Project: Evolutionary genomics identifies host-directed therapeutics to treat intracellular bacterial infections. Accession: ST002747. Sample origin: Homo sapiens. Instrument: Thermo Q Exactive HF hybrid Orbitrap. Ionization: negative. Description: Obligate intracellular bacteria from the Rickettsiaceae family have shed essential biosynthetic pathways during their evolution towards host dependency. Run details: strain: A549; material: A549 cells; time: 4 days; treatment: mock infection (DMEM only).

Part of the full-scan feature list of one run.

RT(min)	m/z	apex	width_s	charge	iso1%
7.25	940.6810	5.2e5	14	-	-
7.26	796.5881	1.1e6	6	-	-
7.26	875.6915	6.6e5	4	1	67
7.26	883.6555	2.9e5	8	-	-
7.27	823.6086	9.3e5	6	-	-
7.27	832.6466	3.6e5	8	1	42
7.27	697.5452	3.6e5	5	1	24
7.27	982.6737	3.2e5	9	-	-
7.27	894.6215	2.9e5	5	1	63
7.27	792.5931	2.7e5	5	1	60
7.27	810.6037	2.1e5	16	-	-
7.27	445.2605	1.9e5	10	-	-
7.28	968.6568	3.0e5	12	1	88
7.28	1180.7952	2.6e5	4	1	74
7.28	1081.7486	2.4e5	14	1	84
7.28	772.4874	1.7e5	3	-	-
7.28	725.6008	4.0e5	5	-	-
7.28	903.6440	3.3e5	4	1	53
7.28	911.7025	3.0e5	8	-	-
7.28	976.7030	2.4e5	5	1	68
7.28	836.5803	2.1e5	5	-	-
7.28	692.5505	1.9e5	6	-	-
7.29	863.6441	6.4e5	9	1	29
7.29	693.5809	4.0e5	5	-	-
7.29	684.5343	2.7e5	7	-	-
7.29	493.3596	2.7e5	9	-	-
7.29	777.5940	2.5e5	9	-	-
7.30	596.5647	5.5e5	5	1	47
7.30	634.5789	3.3e5	5	-	-
7.30	593.5647	2.9e5	5	-	-
7.30	672.5555	2.3e5	4	-	-
7.30	690.6048	2.2e5	6	1	46
7.30	994.6757	2.1e5	5	1	57
7.30	938.6569	2.1e5	10	-	-
7.31	697.5752	1.8e6	5	1	48
7.31	913.6756	1.1e6	8	1	43
7.31	696.5727	1.1e6	4	-	-
7.31	966.6884	7.3e5	5	1	53
7.31	660.5946	4.2e5	6	-	-
7.31	982.7248	2.1e5	6	-	-
